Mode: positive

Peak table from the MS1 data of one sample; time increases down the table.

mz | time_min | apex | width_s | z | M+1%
439.990 | 1.54 | 2.1e1 | 4 | - | -
285.972 | 1.54 | 1.1e1 | 4 | - | -
365.098 | 1.55 | 2.1e1 | 4 | - | -
391.988 | 1.55 | 1.7e1 | 4 | - | -
452.994 | 1.55 | 1.5e1 | 4 | - | -
682.918 | 1.55 | 1.1e1 | 6 | - | -
440.983 | 1.56 | 3.7e1 | 5 | - | -
335.947 | 1.56 | 3.0e1 | 6 | - | -
157.013 | 1.56 | 4.2e1 | 10 | - | -
230.991 | 1.56 | 3.7e1 | 6 | - | -
148.059 | 1.56 | 2.1e1 | 11 | - | -
348.068 | 1.56 | 1.9e1 | 7 | - | -
143.037 | 1.56 | 1.8e1 | 3 | - | -
589.070 | 1.56 | 1.5e1 | 6 | - | -
111.008 | 1.57 | 4.9e1 | 8 | - | -
143.957 | 1.57 | 1.4e1 | 11 | - | -
263.955 | 1.58 | 2.4e1 | 12 | - | -
114.973 | 1.58 | 1.2e1 | 6 | - | -
201.958 | 1.59 | 3.0e1 | 5 | - | -
287.977 | 1.59 | 1.7e1 | 3 | - | -
277.029 | 1.60 | 2.0e1 | 5 | - | -
127.035 | 1.61 | 1.2e1 | 2 | - | -
381.083 | 1.62 | 2.7e1 | 5 | - | -
113.964 | 1.63 | 2.8e1 | 21 | - | -
256.132 | 1.63 | 1.2e1 | 5 | - | -
307.080 | 1.64 | 1.8e1 | 5 | - | -
261.061 | 1.66 | 2.6e1 | 8 | - | -
228.969 | 1.67 | 4.2e1 | 4 | - | -
337.582 | 1.68 | 2.1e1 | 7 | - | -
211.962 | 1.68 | 1.5e1 | 4 | - | -
187.943 | 1.68 | 1.3e1 | 5 | - | -
104.106 | 1.68 | 1.2e1 | 6 | - | -
141.958 | 1.69 | 4.6e1 | 19 | - | -
228.964 | 1.70 | 4.4e1 | 3 | - | -
182.081 | 1.71 | 1.4e1 | 3 | - | -
158.963 | 1.72 | 3.4e1 | 8 | - | -
544.136 | 1.72 | 1.3e1 | 8 | - | -
673.174 | 1.73 | 2.8e1 | 4 | - | -
104.106 | 1.73 | 1.2e1 | 6 | - | -
256.124 | 1.74 | 2.2e1 | 4 | - | -
129.019 | 1.74 | 1.5e1 | 3 | - | -
114.974 | 1.75 | 1.2e1 | 3 | - | -
170.081 | 1.78 | 3.6e1 | 5 | - | -
166.060 | 1.78 | 5.6e1 | 8 | - | -
147.048 | 1.78 | 2.3e1 | 4 | - | -
360.145 | 1.78 | 1.3e1 | 5 | - | -
124.049 | 1.79 | 4.2e1 | 7 | - | -
121.066 | 1.79 | 3.2e1 | 6 | - | -
292.130 | 1.79 | 2.5e1 | 3 | - | -
121.061 | 1.80 | 3.8e1 | 3 | - | -
538.114 | 1.80 | 2.6e1 | 4 | - | -
313.571 | 1.80 | 1.3e1 | 6 | - | -
696.083 | 1.81 | 4.2e1 | 3 | - | -
313.565 | 1.81 | 2.2e1 | 5 | - | -
515.123 | 1.81 | 2.1e1 | 3 | - | -
816.283 | 1.81 | 1.3e1 | 4 | - | -
409.088 | 1.81 | 1.3e1 | 2 | - | -
349.042 | 1.81 | 1.2e1 | 4 | - | -
741.152 | 1.81 | 1.2e1 | 4 | - | -
129.016 | 1.81 | 1.2e1 | 7 | - | -
257.558 | 1.82 | 1.3e1 | 4 | - | -
229.152 | 1.83 | 5.8e1 | 12 | - | -
158.959 | 1.84 | 3.8e1 | 10 | - | -
217.120 | 1.85 | 1.2e1 | 3 | - | -
113.962 | 1.86 | 3.0e1 | 6 | - | -
213.119 | 1.86 | 1.6e1 | 6 | - | -
119.049 | 1.88 | 4.5e1 | 3 | - | -
205.116 | 1.88 | 2.2e1 | 3 | - | -
289.970 | 1.89 | 6.0e1 | 5 | - | -
666.071 | 1.89 | 5.5e1 | 4 | - | -
407.999 | 1.89 | 4.7e1 | 3 | - | -
261.052 | 1.89 | 2.9e1 | 7 | - | -
524.192 | 1.89 | 2.1e1 | 3 | - | -
189.956 | 1.89 | 4.1e1 | 4 | - | -
219.133 | 1.89 | 3.7e1 | 3 | - | -
213.981 | 1.89 | 2.5e1 | 3 | - | -
275.559 | 1.89 | 1.8e1 | 4 | - | -
269.162 | 1.90 | 5.9e1 | 5 | - | -
259.040 | 1.90 | 5.5e1 | 4 | - | -
290.137 | 1.91 | 1.7e1 | 3 | - | -
159.030 | 1.91 | 1.4e1 | 5 | - | -
219.052 | 1.92 | 1.4e1 | 6 | - | -
242.155 | 1.92 | 1.2e1 | 6 | - | -
170.046 | 1.93 | 3.9e1 | 4 | - | -
241.157 | 1.94 | 5.9e1 | 9 | - | -
169.011 | 1.94 | 4.1e1 | 5 | - | -
188.055 | 1.94 | 1.4e1 | 3 | - | -
205.036 | 1.95 | 2.1e1 | 7 | - | -
186.958 | 1.95 | 1.7e1 | 7 | - | -
169.014 | 1.95 | 4.2e1 | 5 | - | -
133.106 | 1.97 | 3.7e1 | 3 | - | -
121.063 | 1.97 | 1.4e1 | 4 | - | -
260.159 | 1.99 | 4.5e1 | 4 | - | -
130.968 | 2.00 | 3.7e1 | 23 | - | -
411.013 | 2.00 | 2.3e1 | 4 | - | -
111.023 | 2.00 | 1.4e1 | 7 | - | -
219.133 | 2.00 | 3.4e1 | 3 | - | -
390.197 | 2.01 | 1.1e1 | 4 | - | -
258.143 | 2.04 | 2.5e1 | 3 | - | -
111.019 | 2.04 | 1.6e1 | 3 | - | -
